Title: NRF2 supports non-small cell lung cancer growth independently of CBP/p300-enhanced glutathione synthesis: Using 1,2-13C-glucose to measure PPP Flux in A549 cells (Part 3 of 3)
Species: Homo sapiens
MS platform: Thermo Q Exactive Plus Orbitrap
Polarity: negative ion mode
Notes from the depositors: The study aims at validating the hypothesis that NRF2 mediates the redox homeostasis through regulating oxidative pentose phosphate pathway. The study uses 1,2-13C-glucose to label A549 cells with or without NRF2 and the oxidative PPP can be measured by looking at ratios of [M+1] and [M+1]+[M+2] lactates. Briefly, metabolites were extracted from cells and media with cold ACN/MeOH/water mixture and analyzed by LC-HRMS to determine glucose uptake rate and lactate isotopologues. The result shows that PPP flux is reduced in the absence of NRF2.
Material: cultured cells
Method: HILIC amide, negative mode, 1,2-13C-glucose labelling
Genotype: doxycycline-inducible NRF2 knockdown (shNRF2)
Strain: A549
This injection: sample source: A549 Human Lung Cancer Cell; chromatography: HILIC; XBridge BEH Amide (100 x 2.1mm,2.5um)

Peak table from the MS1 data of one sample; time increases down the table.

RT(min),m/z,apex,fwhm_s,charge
4.78,142.904,3.2e6,2,-
4.78,304.039,3.1e6,2,-
4.78,91.030,1.1e6,2,-
4.78,117.009,8.2e5,2,-
4.78,141.907,8.2e5,2,-
4.78,261.038,4.7e5,2,-
4.78,263.045,4.4e5,2,-
4.79,198.983,1.1e6,4,-
4.79,225.004,1.0e6,3,-
4.79,130.050,4.4e5,23,-
4.79,133.009,4.3e5,1,-
4.79,663.106,2.0e6,2,-
4.79,542.061,1.8e6,2,-
4.79,662.103,1.8e6,2,-
4.79,541.058,1.7e6,2,-
4.79,543.064,1.6e6,2,-
4.79,544.068,1.4e6,2,1
4.79,61.987,1.1e6,9,-
4.79,353.030,9.0e5,3,-
4.79,197.057,8.5e5,5,-
4.79,304.062,6.5e5,2,-
4.79,116.006,6.2e5,7,-
4.79,171.040,5.5e5,2,-
4.79,133.063,5.4e5,6,-
4.79,760.080,4.6e5,2,-
4.79,762.086,4.3e5,2,1
4.79,60.992,2.4e6,1,-
4.79,540.054,2.1e6,2,-
4.79,664.109,1.4e6,2,-
4.79,665.113,1.3e6,2,-
4.79,667.119,7.7e5,2,1
4.79,117.009,7.1e5,2,-
4.79,761.083,3.9e5,2,-
4.80,302.056,1.8e6,3,-
4.80,666.116,1.1e6,2,-
4.80,300.049,9.7e5,2,1
4.80,133.008,4.9e5,8,-
4.80,147.029,3.9e5,7,-
4.80,115.003,4.9e6,5,-
4.80,130.086,2.6e6,6,-
4.80,142.019,2.3e6,7,-
4.80,136.023,1.4e6,6,-
4.80,233.078,5.3e5,4,-
4.80,226.986,4.6e5,2,-
4.80,400.033,4.6e5,2,-
4.80,308.056,3.8e5,2,-
4.80,161.045,3.5e5,6,-
4.81,317.099,7.7e5,2,-
4.81,352.046,5.2e5,2,-
4.82,112.936,4.4e6,2,-
4.82,186.964,2.1e6,6,-
4.82,417.028,1.2e6,2,1
4.82,337.035,7.7e5,2,1
4.82,323.048,3.7e5,3,-
4.82,228.921,3.4e5,6,-
4.83,282.558,1.2e6,2,2
4.83,473.082,8.3e5,2,1
4.83,160.911,5.1e5,22,-
4.83,132.963,3.8e5,4,-
4.83,225.099,3.5e5,2,-
4.83,96.008,1.7e6,2,1
4.83,475.089,6.7e5,2,1
4.83,322.045,5.9e5,2,-
4.83,443.071,4.0e5,2,-
4.83,196.074,4.0e5,2,-
4.84,127.000,4.4e6,2,-
4.84,96.959,2.7e6,2,-
4.84,325.065,2.1e6,2,1
4.84,128.034,2.0e6,2,1
4.84,403.009,1.8e6,2,1
4.84,566.124,1.6e6,3,1
4.84,307.097,1.4e6,2,1
4.84,146.045,1.3e6,2,-
4.84,423.043,9.1e5,2,1
4.84,198.999,7.6e5,2,-
4.84,289.087,5.5e5,2,1
4.84,158.911,5.3e5,21,-
4.84,90.991,4.9e5,7,-
4.84,607.175,4.5e5,2,1
4.84,226.035,4.4e5,2,-
4.84,445.078,3.4e5,2,-
4.84,154.974,5.2e6,3,1
4.84,156.981,4.7e6,3,-
4.84,208.946,6.8e5,4,-
4.84,254.900,5.1e5,3,-
4.84,225.008,4.6e5,1,-
4.84,170.990,3.6e5,5,-
4.84,256.997,3.6e5,5,-
4.85,116.071,1.3e6,29,-
4.85,117.009,6.4e5,3,-
4.85,251.020,3.8e5,2,-
4.85,415.061,3.5e5,2,-
4.85,489.077,1.4e6,2,1
4.85,91.030,1.2e6,3,-
4.85,491.083,1.2e6,2,-
4.85,325.035,6.2e5,2,-
4.85,265.043,6.1e5,2,-
4.85,200.965,4.4e5,4,-
4.85,240.999,4.3e5,3,-
4.85,256.907,4.1e5,3,-
4.86,471.066,4.5e6,1,1
4.86,115.003,3.6e6,1,-
4.86,473.072,3.6e6,1,1
4.86,291.971,3.9e5,2,-
4.86,133.018,3.9e5,5,-
4.86,155.915,3.5e5,3,-
4.86,184.985,5.2e6,2,1
4.86,61.017,4.7e6,1,-
4.86,127.000,4.2e6,10,-
4.86,186.992,3.5e6,3,-
4.86,333.059,2.9e6,2,1
4.86,335.066,8.9e5,2,-
4.86,324.964,8.5e5,2,-
4.86,322.958,6.0e5,1,-
4.87,225.004,2.6e6,2,1
4.87,336.964,1.7e6,1,-
4.87,334.958,1.2e6,1,-
4.87,98.955,1.1e6,1,-
4.87,268.907,9.3e5,2,-
4.87,338.971,7.4e5,1,-
4.87,210.991,6.7e5,3,-
4.87,354.975,6.7e5,2,-
4.87,352.968,5.2e5,1,-
4.87,282.953,3.7e6,2,-
4.87,148.964,5.7e5,2,-
4.87,88.959,3.7e5,2,-
4.87,135.970,3.4e5,16,-
4.88,284.960,2.6e6,2,-
4.88,252.942,2.5e6,2,-
4.88,254.949,2.5e6,2,-
4.88,216.918,8.8e5,3,-
4.88,590.040,4.8e5,3,-
4.88,79.956,4.5e5,1,-
4.88,592.047,4.0e5,2,1
4.88,271.046,3.8e5,3,-
4.88,178.922,3.4e5,2,-
4.89,88.039,5.4e6,2,-
4.89,567.055,5.0e6,3,-
4.89,571.068,3.2e6,3,1
4.89,261.020,2.2e6,2,1
4.89,212.971,1.6e6,2,-
4.89,566.051,8.5e5,3,-
4.89,289.068,5.4e5,2,-
4.89,565.048,4.9e5,3,-
4.89,63.118,3.9e5,2,-
4.89,570.065,5.2e6,3,-
4.89,569.061,5.1e6,3,-
4.89,216.909,1.9e6,2,-
4.89,195.926,1.5e6,2,-
4.89,79.956,6.8e5,2,-
4.89,428.029,6.0e5,6,-
4.89,174.937,6.0e5,2,-
4.89,387.036,5.0e5,3,-
4.90,97.958,2.1e6,2,-
4.90,178.962,6.6e5,2,-
4.90,426.023,6.6e5,6,-
4.90,176.916,2.0e6,2,-
4.90,307.996,9.2e5,2,-
4.90,289.985,5.4e5,2,-
4.90,214.983,3.7e5,2,-
4.91,60.992,5.2e6,9,-
4.91,259.022,3.0e6,3,1
4.91,192.017,2.2e6,2,-
4.91,232.010,2.0e6,3,1
4.91,421.065,9.3e5,2,-
4.91,308.006,6.9e5,3,-
4.91,196.885,4.9e5,3,-
4.91,329.978,3.5e5,2,-
4.91,358.997,4.3e6,2,1
4.91,356.990,1.4e6,2,-
4.91,427.026,1.1e6,7,-
4.91,120.980,6.3e5,2,-
4.91,329.988,4.4e5,2,-
4.91,360.025,4.3e5,2,-
4.91,430.036,3.6e5,5,-
4.92,136.023,1.0e6,1,-
4.92,184.037,3.6e5,3,-
4.92,115.003,3.2e6,3,-
4.92,212.979,1.2e6,11,1
4.92,117.009,5.5e5,3,-
4.92,90.991,3.5e5,11,-
4.93,203.067,1.0e6,2,1
4.93,121.028,5.0e5,5,-
4.93,163.024,3.9e5,3,-
4.93,209.009,2.7e6,2,1
4.93,236.023,1.4e6,2,1
4.93,65.013,1.1e6,23,-
4.93,165.018,8.9e5,3,1
4.93,101.023,7.6e5,25,-
4.93,237.007,6.7e5,2,1
4.93,233.030,4.4e5,5,-
4.93,190.998,4.1e5,2,-
4.93,209.030,4.0e5,4,-
4.94,130.086,2.6e6,4,-
4.94,243.895,5.9e5,4,-
4.94,231.014,4.6e5,3,-
4.94,208.946,4.1e5,5,-
4.94,337.083,1.6e6,2,1
4.94,155.009,7.3e5,1,-
4.94,252.004,6.6e5,3,-
